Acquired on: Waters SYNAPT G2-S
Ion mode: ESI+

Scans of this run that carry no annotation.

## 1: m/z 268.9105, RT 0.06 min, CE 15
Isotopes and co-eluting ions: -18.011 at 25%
m/z,INTENSITY
210.881,999
149.832,696
206.936,680
189.867,634
215.212,634
260.948,603
180.919,572
247.831,557
203.874,511
195.912,464
213.861,449
200.793,402
181.868,371
198.930,371

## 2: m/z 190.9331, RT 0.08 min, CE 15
m/z,INTENSITY
135.044,999
132.907,946
107.049,519
173.934,426
119.084,346
105.963,293
152.915,280
176.899,226
138.064,200
113.964,186

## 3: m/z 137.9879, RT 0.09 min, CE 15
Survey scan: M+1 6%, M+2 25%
m/z,INTENSITY
137.912,999
138.052,366

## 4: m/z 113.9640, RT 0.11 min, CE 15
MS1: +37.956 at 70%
m/z,INTENSITY
112.325,999
108.473,942
111.805,457
112.418,428

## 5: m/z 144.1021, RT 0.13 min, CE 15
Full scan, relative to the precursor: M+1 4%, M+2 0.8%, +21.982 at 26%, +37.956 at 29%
m/z,INTENSITY
144.105,999
102.015,477
124.117,290
129.867,256

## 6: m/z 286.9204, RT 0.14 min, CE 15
m/z,INTENSITY
209.873,999
227.885,259
273.110,93
245.897,82
210.873,67
212.873,59
118.876,58
170.870,57
247.894,52
228.888,51
208.900,45
251.897,42
213.886,38
232.829,38

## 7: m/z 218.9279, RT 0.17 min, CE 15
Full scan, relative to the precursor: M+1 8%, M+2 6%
m/z,INTENSITY
111.885,999
137.827,999
205.083,720
104.958,704
125.042,672
203.917,590
150.911,557
190.933,472
128.061,472
203.826,459
119.017,442
133.913,442
119.123,388
144.040,377

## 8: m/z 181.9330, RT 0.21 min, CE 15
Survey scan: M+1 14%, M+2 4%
m/z,INTENSITY
153.091,999
122.971,642
124.051,555
121.952,444
100.930,391
170.070,372
138.966,333

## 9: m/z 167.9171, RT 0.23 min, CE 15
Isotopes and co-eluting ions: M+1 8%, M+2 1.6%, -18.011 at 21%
m/z,INTENSITY
141.866,999
126.050,513
128.115,486

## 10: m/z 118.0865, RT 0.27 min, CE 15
m/z,INTENSITY
100.853,999
118.088,798

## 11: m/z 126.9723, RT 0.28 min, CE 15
m/z,INTENSITY
112.056,999

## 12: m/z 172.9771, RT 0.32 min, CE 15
m/z,INTENSITY
142.451,999
106.972,703
124.368,703
158.100,703

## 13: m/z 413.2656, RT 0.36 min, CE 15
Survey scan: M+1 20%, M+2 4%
m/z,INTENSITY
384.758,999
249.839,899
413.264,882
355.812,799
266.811,766
311.838,749
360.115,616
265.799,599
403.405,599
301.137,565
372.286,533
357.803,516
260.851,500
285.849,466

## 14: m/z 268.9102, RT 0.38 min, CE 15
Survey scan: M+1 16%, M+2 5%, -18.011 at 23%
m/z,INTENSITY
210.883,999
132.901,509
112.043,460
209.878,400
230.855,360
184.863,330
161.828,320
160.130,280
235.852,280
103.115,260
208.945,250
178.913,230
187.878,230
193.959,230

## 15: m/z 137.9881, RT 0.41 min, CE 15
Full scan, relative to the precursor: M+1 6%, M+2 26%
m/z,INTENSITY
114.969,999

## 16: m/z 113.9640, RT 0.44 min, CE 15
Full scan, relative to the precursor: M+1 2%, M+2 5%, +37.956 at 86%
m/z,INTENSITY
101.198,999
112.448,938
100.131,865
104.590,685
101.383,601
100.501,541

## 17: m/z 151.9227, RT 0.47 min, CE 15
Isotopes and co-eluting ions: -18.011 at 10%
m/z,INTENSITY
110.010,999

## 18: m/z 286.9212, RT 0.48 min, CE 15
m/z,INTENSITY
209.874,999
250.902,257
192.872,254
211.870,162
227.885,148
210.872,128
150.911,96
181.858,86
128.872,69
245.883,50
216.859,44
120.956,41
246.892,41
210.152,40

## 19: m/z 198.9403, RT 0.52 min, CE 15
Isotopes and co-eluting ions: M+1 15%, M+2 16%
m/z,INTENSITY
140.918,999
170.872,735
126.980,679
168.030,659
154.046,622
121.891,603
174.878,603
188.174,547
158.946,528
172.889,524
182.946,509
140.933,490
127.974,471
187.889,471

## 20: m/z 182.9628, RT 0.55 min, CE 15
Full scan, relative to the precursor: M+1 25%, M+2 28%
m/z,INTENSITY
126.975,999
108.963,588
154.959,519
173.081,411
112.925,235
144.983,235
127.977,195
125.910,176
142.953,176

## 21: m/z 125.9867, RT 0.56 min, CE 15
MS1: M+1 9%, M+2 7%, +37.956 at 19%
m/z,INTENSITY
110.009,999

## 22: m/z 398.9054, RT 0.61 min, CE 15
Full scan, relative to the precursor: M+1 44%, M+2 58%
m/z,INTENSITY
196.869,999
180.896,250
182.894,54
128.036,53
196.937,51
212.844,51
264.851,50
264.859,45
332.784,44
356.021,38
164.922,38
224.901,34
213.845,33
323.763,30

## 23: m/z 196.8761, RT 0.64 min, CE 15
m/z,INTENSITY
176.073,999
115.108,970
117.025,928
106.899,913
157.968,871
104.047,757
144.008,714
152.029,699
120.013,657
172.945,642
191.169,628
121.039,557
159.160,557
130.066,528

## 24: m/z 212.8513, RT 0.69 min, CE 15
m/z,INTENSITY
177.023,999
109.074,849
167.077,828
135.054,682
153.919,634
109.078,466
124.088,463
110.079,390
150.089,390
118.918,366
135.144,341

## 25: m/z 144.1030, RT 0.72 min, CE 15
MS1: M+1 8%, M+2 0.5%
m/z,INTENSITY
144.102,999
102.055,16

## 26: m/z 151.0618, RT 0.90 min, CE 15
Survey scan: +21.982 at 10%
m/z,INTENSITY
110.040,999
122.036,935
108.044,839
110.034,653
133.052,548
151.060,548
121.078,500
120.080,403
120.898,403
109.053,387
119.037,371
136.016,339
137.037,292
134.006,290

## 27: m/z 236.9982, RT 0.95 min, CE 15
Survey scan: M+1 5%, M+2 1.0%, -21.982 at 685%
m/z,INTENSITY
196.097,999
136.930,804
110.032,693
118.921,594
195.080,557
120.085,507
162.922,507
177.050,507
144.100,482
111.982,470
126.092,470
128.103,469
118.031,419
134.060,396

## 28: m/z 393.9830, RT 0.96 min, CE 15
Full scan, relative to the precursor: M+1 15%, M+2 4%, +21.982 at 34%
m/z,INTENSITY
131.951,999
124.990,772
201.953,687
156.042,607
151.059,440
291.051,408
177.024,360
117.910,328
204.223,328
205.005,320
269.867,304
337.058,296
115.958,295
113.940,280

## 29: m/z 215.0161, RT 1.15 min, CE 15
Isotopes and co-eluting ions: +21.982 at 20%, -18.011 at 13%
m/z,INTENSITY
136.930,999
139.002,635
141.057,500
169.134,486
179.085,472
111.004,470
163.088,432
200.991,417
136.023,405
121.054,404
148.907,391
108.078,378
100.955,364
119.111,364

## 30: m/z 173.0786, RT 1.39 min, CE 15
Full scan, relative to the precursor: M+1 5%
m/z,INTENSITY
100.932,999
130.123,922
132.062,922
111.094,871
113.073,845
103.053,840
132.044,819
122.017,794
118.921,685
161.072,659
120.837,615
141.949,615
109.889,589
159.975,589

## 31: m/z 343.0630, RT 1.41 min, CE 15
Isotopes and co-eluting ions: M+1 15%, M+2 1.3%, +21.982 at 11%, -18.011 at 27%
m/z,INTENSITY
248.826,999
150.066,877
123.012,816
123.048,816
131.954,795
123.022,734
148.077,734
256.937,734
201.952,714
148.024,673
205.006,673
180.016,652
154.001,612
161.958,591

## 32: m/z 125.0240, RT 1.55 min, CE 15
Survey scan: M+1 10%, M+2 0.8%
m/z,INTENSITY
110.035,999

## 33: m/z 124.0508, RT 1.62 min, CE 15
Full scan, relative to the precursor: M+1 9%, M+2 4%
m/z,INTENSITY
124.076,999
123.069,566
123.093,466

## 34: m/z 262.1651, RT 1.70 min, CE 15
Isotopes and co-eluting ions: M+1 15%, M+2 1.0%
m/z,INTENSITY
205.005,999
206.962,914
133.912,609
221.983,561
220.074,532
151.917,522
176.091,484
193.074,464
181.978,435
132.044,416
204.102,406
163.954,358
144.102,339
179.952,339

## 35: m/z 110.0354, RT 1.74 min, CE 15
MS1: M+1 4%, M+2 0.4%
m/z,INTENSITY
110.033,999

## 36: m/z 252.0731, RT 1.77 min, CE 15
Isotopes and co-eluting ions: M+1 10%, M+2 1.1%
m/z,INTENSITY
162.091,999
193.074,898
166.086,728
111.985,658
198.970,608
190.088,579
104.051,568
146.059,568
137.043,554
137.047,534
179.039,528
110.072,489
163.089,489
136.063,459

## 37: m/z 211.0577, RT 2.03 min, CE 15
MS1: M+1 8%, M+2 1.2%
m/z,INTENSITY
211.058,999
128.064,488
152.062,446
166.062,302
147.093,275
160.080,275
107.074,256
185.103,249
141.073,239
193.044,226
104.028,213
170.994,197
110.049,197
168.051,192

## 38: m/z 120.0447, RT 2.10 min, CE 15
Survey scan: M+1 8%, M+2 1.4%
m/z,INTENSITY
119.066,999

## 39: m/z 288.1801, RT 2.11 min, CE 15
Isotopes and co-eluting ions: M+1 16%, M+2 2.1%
m/z,INTENSITY
130.090,999
230.083,752
174.013,709
105.071,677
162.040,677
128.063,644
163.007,644
142.066,632
142.122,621
173.072,559
176.079,548
247.070,505
242.095,494
254.118,494

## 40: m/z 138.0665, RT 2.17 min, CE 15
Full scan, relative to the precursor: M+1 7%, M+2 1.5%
m/z,INTENSITY
122.037,999

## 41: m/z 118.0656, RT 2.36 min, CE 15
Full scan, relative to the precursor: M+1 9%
m/z,INTENSITY
118.062,999
118.066,508

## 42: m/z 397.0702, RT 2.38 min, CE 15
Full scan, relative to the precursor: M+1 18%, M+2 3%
m/z,INTENSITY
221.076,999
252.994,877
132.995,873
174.023,841
221.084,737
220.113,487
263.119,456
199.023,455
146.062,454
203.082,430
223.132,417
174.019,414
180.074,406
223.057,405

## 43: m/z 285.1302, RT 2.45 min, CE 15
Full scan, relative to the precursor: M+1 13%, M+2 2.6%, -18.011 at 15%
m/z,INTENSITY
170.065,999
242.087,949
190.017,897
121.029,845
119.077,815
144.082,768
155.088,722
190.021,686
104.039,676
160.991,661
224.106,661
199.998,645
126.972,630
217.000,630

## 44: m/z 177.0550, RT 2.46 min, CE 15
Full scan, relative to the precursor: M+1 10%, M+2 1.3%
m/z,INTENSITY
133.080,999
117.034,760
177.051,760
136.992,597
134.079,552
136.927,461
148.022,432
118.065,417
162.033,358
161.097,298
105.031,277
105.035,275
118.069,272
149.078,268

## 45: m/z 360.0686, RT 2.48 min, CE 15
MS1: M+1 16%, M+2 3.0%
m/z,INTENSITY
185.072,999
126.970,935
167.060,821
122.027,604
144.043,555
331.842,521
248.137,497
283.264,455
177.059,444
132.905,422
187.085,414
144.095,397
303.147,364
322.744,364

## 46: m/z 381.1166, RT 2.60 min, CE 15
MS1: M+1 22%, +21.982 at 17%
m/z,INTENSITY
207.097,999
120.080,972
187.111,915
115.055,734
176.953,562
205.083,562
207.104,537
103.056,524
291.164,505
237.104,486
237.045,477
124.080,450
130.063,450
362.030,438

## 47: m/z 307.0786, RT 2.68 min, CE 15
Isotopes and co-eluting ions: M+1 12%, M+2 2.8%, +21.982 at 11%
m/z,INTENSITY
209.874,999
199.019,720
130.067,697
105.070,402
303.941,363
276.265,357
271.069,350
158.068,344
268.019,337
192.246,331
210.080,331
286.171,324
266.319,318
168.056,311

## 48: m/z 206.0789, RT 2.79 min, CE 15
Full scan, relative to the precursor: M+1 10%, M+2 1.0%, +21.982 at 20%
m/z,INTENSITY
179.086,999
139.007,854
166.875,818
182.095,763
119.088,707
117.071,599
147.055,599
146.072,581
123.016,563
161.028,563
167.960,509
153.141,472
105.071,429
111.043,418

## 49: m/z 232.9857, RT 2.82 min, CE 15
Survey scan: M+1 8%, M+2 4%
m/z,INTENSITY
153.031,999
130.066,702
171.143,517
105.874,432
129.072,401
149.935,386
158.011,370
160.131,355
184.819,339
156.200,324
174.865,324
207.101,309
145.147,301
105.004,293

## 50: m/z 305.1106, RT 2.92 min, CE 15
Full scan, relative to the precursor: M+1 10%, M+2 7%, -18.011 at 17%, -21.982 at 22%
m/z,INTENSITY
163.006,999
180.071,653
147.983,589
147.012,392
226.970,382
225.082,137
224.058,102
165.995,73
137.066,67
162.092,57
165.022,51
115.963,50
227.093,45
229.226,41

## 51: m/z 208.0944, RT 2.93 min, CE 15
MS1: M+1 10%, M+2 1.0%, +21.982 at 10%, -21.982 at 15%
m/z,INTENSITY
149.910,999
141.074,861
106.068,844
148.949,827
120.954,810
152.003,741
105.069,706
149.059,706
163.038,638
135.044,603
179.018,586
129.030,569
160.083,569
176.983,569

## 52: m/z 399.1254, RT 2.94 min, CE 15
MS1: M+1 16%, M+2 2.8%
m/z,INTENSITY
223.093,999
227.126,999
223.064,281
119.050,277
173.972,234
189.092,219
224.095,211
205.069,207
151.110,199
207.123,195
348.068,195
215.035,183
295.082,183
312.097,183

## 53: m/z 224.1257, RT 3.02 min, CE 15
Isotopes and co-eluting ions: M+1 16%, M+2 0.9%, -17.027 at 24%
m/z,INTENSITY
165.853,999
167.917,980
116.008,923
107.010,735
122.988,698
207.040,659
140.990,641
199.785,641
131.064,603
151.925,603
154.080,584
151.124,547
182.075,528
175.005,490

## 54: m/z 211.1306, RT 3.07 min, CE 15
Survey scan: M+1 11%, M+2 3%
m/z,INTENSITY
122.968,999
182.107,475
146.093,439
166.052,402
141.072,317
154.074,280
192.100,256
104.957,244
137.073,242
130.908,239
151.039,231
166.910,219
128.061,215
194.115,207

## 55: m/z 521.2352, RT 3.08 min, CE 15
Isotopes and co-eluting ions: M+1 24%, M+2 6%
m/z,INTENSITY
521.231,999
183.917,668
465.296,552
256.014,347
345.183,313
287.087,293
417.051,279
344.048,272
199.019,266
131.991,252
311.956,252
308.014,225
293.094,218
433.519,211

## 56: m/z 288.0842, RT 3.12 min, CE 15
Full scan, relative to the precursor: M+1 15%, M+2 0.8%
m/z,INTENSITY
176.965,999
187.090,815
195.115,749
142.078,723
119.085,697
210.872,666
230.999,658
103.056,631
191.073,631
157.102,588
170.105,579
189.056,565
228.102,526
133.102,513

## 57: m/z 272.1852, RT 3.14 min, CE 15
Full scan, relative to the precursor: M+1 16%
m/z,INTENSITY
167.088,999
112.967,985
141.072,816
233.007,774
196.114,703
169.066,689
175.080,661
143.086,633
134.973,579
207.954,535
229.121,535
173.093,520
131.086,517
165.068,516

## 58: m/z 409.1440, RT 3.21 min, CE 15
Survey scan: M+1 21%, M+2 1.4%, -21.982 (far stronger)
m/z,INTENSITY
409.140,999
297.042,680
211.013,635
233.110,630
245.929,579
182.904,513
198.090,513
322.046,468
143.085,457
265.999,435
346.327,423
216.010,412
234.107,401
113.942,390

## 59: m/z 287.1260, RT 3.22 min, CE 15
m/z,INTENSITY
184.079,999
184.074,973
209.876,802
144.079,523
263.061,505
141.058,478
270.195,424
196.075,415
210.876,415
205.046,406
184.062,388
192.870,361
173.060,352
216.038,352

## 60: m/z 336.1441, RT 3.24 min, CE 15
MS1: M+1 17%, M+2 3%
m/z,INTENSITY
125.023,999
175.039,487
120.080,234
336.141,194
175.035,164
144.100,144
147.043,123
126.026,72
277.076,61
145.018,60
157.064,59
311.754,56
285.844,53
333.897,52
